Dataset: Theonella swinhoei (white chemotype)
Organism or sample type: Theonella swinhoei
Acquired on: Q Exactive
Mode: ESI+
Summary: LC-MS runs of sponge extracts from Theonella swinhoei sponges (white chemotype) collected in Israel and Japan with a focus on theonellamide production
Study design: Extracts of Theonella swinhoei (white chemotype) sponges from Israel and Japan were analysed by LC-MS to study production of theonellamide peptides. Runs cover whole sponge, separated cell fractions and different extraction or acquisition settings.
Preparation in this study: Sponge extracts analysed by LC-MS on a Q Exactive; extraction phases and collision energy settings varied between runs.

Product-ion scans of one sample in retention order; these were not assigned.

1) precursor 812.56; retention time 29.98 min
- strong (> 15 %): 447.2921 679.4600 621.4183 505.3338 563.3761 737.5012 389.2505 795.5432 695.4315 637.3904 579.3502 680.4628 753.4777 463.2668 738.5042 521.3090 233.1749 622.4225 331.2097 796.5478 564.3821 677.4382 313.2007 448.2948 506.3386 405.2244 793.5242 735.4768

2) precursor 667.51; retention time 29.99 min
- weak (≤ 15 %): 217.0471 311.2933 283.2625 339.2198 360.3226 309.2030 331.2213 313.2037 321.2087 311.1887 331.1782 665.4156 341.2356 255.2314 332.2891 231.0534 389.2501 309.2775 505.3337 383.2031 394.3001 563.3757 447.2922
- strong (> 15 %): 329.1718 330.1752

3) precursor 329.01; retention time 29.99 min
- weak (≤ 15 %): 174.9921 285.1730 295.1924 176.9892 311.1891 303.1844 171.0052 218.0503 102.1281 326.3778 95.0861 275.1527
- strong (> 15 %): 98.9846 313.2047 217.0472

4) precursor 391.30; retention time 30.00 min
- weak (≤ 15 %): 173.1324 231.0537 150.0266 167.0338 249.0641 255.2102 313.2052 262.1777 269.0329 251.0226 391.3017 317.1998 299.1902 389.2559 225.0422 275.1518 331.2159
- strong (> 15 %): 149.0233 227.2003 228.2038

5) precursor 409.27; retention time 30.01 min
- weak (≤ 15 %): 339.2200 321.2094 250.1776 269.0329 149.0231
- strong (> 15 %): 227.2003 228.2036

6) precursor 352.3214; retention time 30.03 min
- weak (≤ 15 %): 93.0704 89.0602 149.1325 55.0551 85.1017 133.1011 137.1326 111.1172 119.0858 161.1325 97.0653 325.2046 147.1170
- strong (> 15 %): 95.0860 81.0705 109.1015 311.1887 67.0550 83.0861 69.0706 57.0707 97.1016 71.0863 123.1170 121.1014 293.1783 135.1169 107.0859

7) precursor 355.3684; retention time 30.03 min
- weak (≤ 15 %): 163.1481 331.2148
- strong (> 15 %): 83.0861 97.1017 69.0706 95.0861 57.0707 81.0705 71.0863 109.1016 135.1169 111.1171 121.1014 114.0917 313.2045 85.1018 67.0550 100.0761 149.1325 107.0859 311.1888 111.0808 123.1171 97.0653 55.0551 93.0704 128.1072 125.0964

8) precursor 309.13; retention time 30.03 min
- weak (≤ 15 %): 309.1308 150.0266 197.0781 161.0960 135.0443 178.0577 191.0222
- strong (> 15 %): 149.0233 177.0546

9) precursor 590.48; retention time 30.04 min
- weak (≤ 15 %): 254.1441 309.2034 228.2322 175.0966 250.2142 211.0942 254.2473 361.3269 338.3415 339.2209 360.3232 394.2999 251.2172 303.3043 310.2091 353.1993 219.2109 321.3138 313.2039
- strong (> 15 %): 253.1409

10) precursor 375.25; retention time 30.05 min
- weak (≤ 15 %): 343.0796 263.0802 303.1839 245.0695 285.1736 195.0838 333.2484 314.2076 373.1835 286.0091 358.1040 231.0539 344.0826 109.1012 157.0857 332.2197 285.0101 288.0061 249.0659 295.1931 341.3045 334.2486
- strong (> 15 %): 375.2505 173.1324 313.2044 331.2145 373.1287 287.0068

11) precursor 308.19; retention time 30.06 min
- weak (≤ 15 %): 150.0266 197.0786 178.0580 191.0226
- strong (> 15 %): 149.0233 177.0546

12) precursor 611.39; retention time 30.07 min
- weak (≤ 15 %): 276.2295 285.0089 314.2070 341.2355 295.1916 467.2083 285.1740 299.0617
- strong (> 15 %): 313.2042 311.1887 309.2034 331.2148 228.2319 227.2003 533.3459 360.3234 283.2626 255.2317 293.1786 329.1703 355.0696 177.0546 339.2201 449.1956 272.2590 175.0965 523.2350 231.0539

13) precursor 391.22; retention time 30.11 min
- weak (≤ 15 %): 231.0538 173.1325 150.0267 228.2040 167.0338 249.0644 313.2051 269.0333 389.2526 251.0226 255.2109 317.2005 275.1525 299.1876 262.1769 281.1729 329.1706 228.2318 357.0682 331.2165
- strong (> 15 %): 149.0233 227.2003

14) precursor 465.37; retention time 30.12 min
- weak (≤ 15 %): 385.2926 129.0505 313.2041 463.3017 231.0534 309.2038 377.2920 130.1572 412.3089 406.3149 361.0259 410.2710 157.0837 360.0284 227.1997 249.9924 171.1374 386.2959 256.2341 329.1726 359.0287 225.0420 133.0842
- strong (> 15 %): 394.2989 465.3712 395.3025 376.2876 255.2318

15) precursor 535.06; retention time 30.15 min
- weak (≤ 15 %): 310.2070 299.0608 175.1329 229.2357 313.2032 255.2314 505.3348 149.0234 157.0860 447.2924 389.2502 533.3548 171.1015 197.0786 457.3490 311.1882 331.2124
- strong (> 15 %): 309.2033 228.2321

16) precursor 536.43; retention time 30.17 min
- weak (≤ 15 %): 299.0618 255.2316 175.1329 313.2035 447.2925 389.2502 229.2353 505.3331 457.3511 149.0235 331.2137 157.0860 157.1224 282.2792 300.0622 171.1018 197.0786 299.1879 344.9760 233.1733 250.1779 394.3009
- strong (> 15 %): 309.2033 228.2322 310.2072

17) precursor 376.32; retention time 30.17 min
- weak (≤ 15 %): 231.0537 263.0798 313.2044 255.2314 203.0221 285.1714 314.2065 249.0652 331.2144 341.3042 333.2496 133.0860 157.0865 288.0071 374.1344 335.2083 357.3160 303.1837 123.1174 195.0834 374.1902 334.2506 109.1017
- strong (> 15 %): 374.3027 376.3170 227.2009 245.0696 173.1323

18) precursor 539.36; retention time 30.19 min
- weak (≤ 15 %): 254.1442 175.1330 340.3206 255.2319 228.2054 313.2046 394.3001 461.2863 211.0947 228.2285 157.1223 299.0621 282.2782 311.2083 299.1893 233.1740 331.2125 300.0622 457.3495 231.0538 339.2189 505.3315 447.2933 389.2502
- strong (> 15 %): 253.1408 309.2032 227.2005 310.2066

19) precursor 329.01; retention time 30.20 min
- weak (≤ 15 %): 313.2046 174.9922 176.9891 285.1732 303.1836 311.1889 295.1927 171.0055 326.3772 312.3255 218.0507 95.0861
- strong (> 15 %): 98.9846 217.0472

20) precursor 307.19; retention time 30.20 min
- weak (≤ 15 %): 150.0266 157.0860 158.0894 178.0580
- strong (> 15 %): 149.0233 177.0546

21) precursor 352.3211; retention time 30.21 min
- weak (≤ 15 %): 55.0551 111.1173 85.1018 133.1014 149.1327 137.1327 161.1323 119.0857 147.1170 141.1275 325.2054
- strong (> 15 %): 95.0861 81.0705 109.1016 67.0550 69.0707 83.0862 57.0707 311.1891 71.0863 97.1017 123.1171 121.1015 135.1169 293.1784 89.0604 107.0859 93.0705

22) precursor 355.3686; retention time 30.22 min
- strong (> 15 %): 83.0861 97.1016 69.0706 95.0860 57.0707 81.0704 71.0862 135.1168 109.1015 121.1014 111.1171 313.2043 85.1017 149.1325 114.0916 67.0549 100.0761 123.1169 311.1888 97.0652 107.0859 111.0807 55.0551 93.0704 331.2150 128.1071 125.0963 163.1479

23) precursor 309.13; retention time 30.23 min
- weak (≤ 15 %): 150.0266 309.1305 197.0782 135.0437 161.0960
- strong (> 15 %): 149.0233 177.0545

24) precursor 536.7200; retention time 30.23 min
- weak (≤ 15 %): 255.2317 228.2321 299.0619 313.2039 175.1330 505.3329 447.2926 389.2501 331.2128 282.2780 299.1885 157.0863 157.1223 457.3494 233.1745 300.0624 250.1776 394.2983 229.2354 311.1893 171.1015 231.0540 149.0453 197.0785 149.0235
- strong (> 15 %): 309.2033 253.1408 310.2069

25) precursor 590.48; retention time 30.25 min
- weak (≤ 15 %): 254.1444 175.0965 254.2475 338.3414 310.2074 211.0940 339.2195 303.3049 321.3147 219.2108 353.1989 287.2214 237.2211 313.2053 231.0529 163.1478 252.1557 321.2080 360.3241
- strong (> 15 %): 253.1408 309.2033

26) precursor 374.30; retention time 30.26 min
- weak (≤ 15 %): 285.1733 173.1325 357.0660 333.2505 288.0069 314.2068 295.1960 195.0837 356.0699 245.0690 332.2190 270.9760 231.0539 283.2633 268.9781 111.0446 269.9791 157.0859 358.0671 358.1055
- strong (> 15 %): 374.3026 286.0096 313.2043 287.0066 285.0095 331.2141 343.0804 303.1841

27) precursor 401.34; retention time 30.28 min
- weak (≤ 15 %): 388.1151 314.2079 341.2361 284.2661 293.1786 311.2937 317.1991 114.0917 394.2991 383.3310 327.2198 297.2984 231.0535 185.0808 129.0184 332.2183 333.2500 365.3198
- strong (> 15 %): 313.2046 283.2628 331.2152 401.3414 373.0915 296.2945 311.1891 399.3118 295.1936 299.1887

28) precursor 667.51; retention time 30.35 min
- weak (≤ 15 %): 217.0471 311.2940 283.2626 331.2220 339.2198 309.2035 360.3229 231.0540 331.1780 321.2093 255.2316 313.2039 309.2780 341.2351 311.1894
- strong (> 15 %): 329.1720 330.1754

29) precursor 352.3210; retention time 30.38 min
- weak (≤ 15 %): 111.1171 89.0604 293.1788 55.0551 133.1013 137.1325 85.1019 161.1324 149.1326 147.1169 231.0540 119.0859 141.1272
- strong (> 15 %): 95.0861 81.0705 109.1015 67.0550 83.0861 69.0706 57.0707 97.1017 123.1171 71.0863 311.1889 121.1015 135.1169 93.0704 107.0860

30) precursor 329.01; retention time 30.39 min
- weak (≤ 15 %): 313.2045 174.9922 176.9894 295.1922 303.1841 218.0499 285.1736 171.0052
- strong (> 15 %): 98.9847 217.0473

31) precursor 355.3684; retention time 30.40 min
- weak (≤ 15 %): 86.0606
- strong (> 15 %): 83.0861 97.1016 69.0706 95.0860 57.0707 81.0705 71.0863 135.1168 109.1015 121.1014 111.1171 85.1018 114.0916 149.1325 100.0761 313.2043 67.0549 111.0807 107.0859 97.0653 123.1170 55.0551 93.0704 125.0963 311.1887 128.1071 163.1480

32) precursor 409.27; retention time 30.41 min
- weak (≤ 15 %): 309.2029 319.1939 313.2045 231.0536 178.1206 337.2035 228.2040 206.1518 150.0890 311.1895 164.1046 225.0424 149.1328 136.0738 357.2316 123.1174 266.1724 331.2156 121.1018 394.2996 192.1358
- strong (> 15 %): 339.2201 321.2094 227.2004 269.0329 250.1775 149.0233 251.0222

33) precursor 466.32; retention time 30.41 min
- weak (≤ 15 %): 130.1591 385.2924 231.0537 129.0524 309.2035 377.2912 165.0547 412.3107 249.9911 133.0859 182.0814 406.3162 249.0637 256.2355 227.1997 269.0331 361.0251 407.3203 266.9579 466.3182 313.2036 253.0159 203.0218 396.2996
- strong (> 15 %): 394.2989 395.3023 376.2879 255.2316

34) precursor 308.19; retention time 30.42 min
- weak (≤ 15 %): 150.0267 178.0578 197.0785
- strong (> 15 %): 149.0233 177.0546

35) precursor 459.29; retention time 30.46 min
- weak (≤ 15 %): 331.2153 249.0644 144.1019 237.1525 171.0990 457.3082 299.1888 311.1874 329.1737 317.1986 172.0932 310.2062 341.2354 135.0804 327.2199 173.0785 213.0424 146.1176 200.1281 333.2488 295.1968 135.1169
- strong (> 15 %): 236.1490 442.3522 231.0536 443.3559 309.2032 313.2045

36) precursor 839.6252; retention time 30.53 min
- weak (≤ 15 %): 579.3462 695.4323 811.5186 637.3917 521.3063 563.3749 795.5392 309.2026 233.1737 232.0569 463.2626 389.2490 447.2902 313.2038 394.3006 552.2219 133.0865
- strong (> 15 %): 231.0538 117.0912 249.0646 175.1329 621.4213 679.4573 157.1221 505.3348 737.5071 213.0432 753.4796

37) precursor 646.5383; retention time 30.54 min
- weak (≤ 15 %): 149.0234 59.0500 197.0776 177.0546 231.0535 57.0343 71.0862 57.0707 311.2087
- strong (> 15 %): 309.2033 310.2066

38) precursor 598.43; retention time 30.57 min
- weak (≤ 15 %): 255.2316 197.0783 312.2118
- strong (> 15 %): 310.2066 309.2034 311.2092

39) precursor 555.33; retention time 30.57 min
- weak (≤ 15 %): 233.1746 376.2880 395.3028 271.3183 466.3181 473.3417 269.2083 269.1135 157.0858 203.0222 478.3285 184.0734 506.3356
- strong (> 15 %): 255.2317 270.3152 394.2993 231.0538 175.1329 447.2922 505.3344 249.0641 389.2507 313.2040 157.1223 256.2349 309.2025 213.0428 331.2114

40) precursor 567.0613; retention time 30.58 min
- strong (> 15 %): 231.0538 157.0860 447.2924 505.3343 563.3780 252.1481 175.1331 129.0548 389.2511 223.1274 309.2028 249.0643 171.1013 281.1686 313.2002 228.2323 194.1062 157.1222 331.2112 227.2001 203.1115 405.2164 233.1745 155.0909 377.2372 489.3213 348.2143 184.0734

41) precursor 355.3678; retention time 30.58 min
- weak (≤ 15 %): 311.1885
- strong (> 15 %): 83.0861 97.1017 69.0706 57.0707 95.0860 71.0863 81.0705 111.1171 109.1015 135.1169 121.1014 149.1325 114.0916 85.1018 100.0761 67.0550 111.0807 55.0551 97.0653 93.0704 123.1170 107.0859 313.2046 125.0963 128.1072 231.0540 163.1479

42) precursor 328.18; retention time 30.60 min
- weak (≤ 15 %): 174.9921 326.3764 231.0533 171.0051 249.0645 176.9894 218.0501 268.2631
- strong (> 15 %): 98.9847 217.0472

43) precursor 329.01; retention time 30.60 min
- weak (≤ 15 %): 313.2047 174.9920 231.0537 171.0051 176.9890 218.0507 285.1714 249.0642 303.1844 295.1946 95.0862
- strong (> 15 %): 98.9846 217.0471

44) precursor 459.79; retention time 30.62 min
- weak (≤ 15 %): 249.0642 237.1525 144.1019 313.2040 213.0423 407.1017 309.2035 387.1309 359.0268 171.0991 331.2146 173.0788 199.0436 190.0386 355.2843 200.1282 398.3622 232.0570
- strong (> 15 %): 236.1490 442.3522 231.0538 443.3554

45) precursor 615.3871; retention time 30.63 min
- weak (≤ 15 %): 217.0471 330.1766 231.0530 197.0785 95.0860 59.0499 71.0862 57.0707 109.1011
- strong (> 15 %): 309.2032 329.1718 310.2065

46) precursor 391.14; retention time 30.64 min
- weak (≤ 15 %): 269.0327 150.0266 213.0428 251.0222 167.0338 232.0574 157.0859 203.0217 225.0429 249.0273 329.1730 309.2039 356.0701 250.0677 313.2046 111.0444 355.0697 286.0092 129.0547 357.0680
- strong (> 15 %): 149.0233 231.0538 249.0642

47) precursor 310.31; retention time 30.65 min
- weak (≤ 15 %): 177.0546 178.0577 151.0283 135.0438 161.0955 92.0372 179.0598 111.1174
- strong (> 15 %): 149.0233 150.0267 197.0784

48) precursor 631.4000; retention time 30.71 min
- weak (≤ 15 %): 178.0581 329.1722 313.2050 269.0325 394.2984 311.1882 325.1764 629.3060 251.0215 331.2158 196.0689 231.0547
- strong (> 15 %): 177.0546 195.0651

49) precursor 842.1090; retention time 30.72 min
- strong (> 15 %): 737.4996 621.4183 447.2925 679.4590 117.0912 505.3333 563.3770 795.5443 389.2498 175.1327 796.5499 738.5015 680.4611 622.4204 331.2096 695.4311 157.1220 506.3355 564.3770 269.0332 313.1978 753.4782 579.3475 463.2639 637.3915 811.5154 233.1743 503.3134

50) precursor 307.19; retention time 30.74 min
- weak (≤ 15 %): 150.0266 178.0580
- strong (> 15 %): 149.0233 177.0546

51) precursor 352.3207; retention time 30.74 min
- weak (≤ 15 %): 269.0332 111.1172 85.1019 231.0539 225.0432 137.1326 133.1014 149.1326 147.1170
- strong (> 15 %): 95.0861 81.0705 109.1016 57.0707 71.0863 67.0550 149.0233 83.0861 69.0707 311.1890 97.1017 123.1170 121.1014 135.1169 89.0603 93.0704 55.0551 293.1781 107.0859
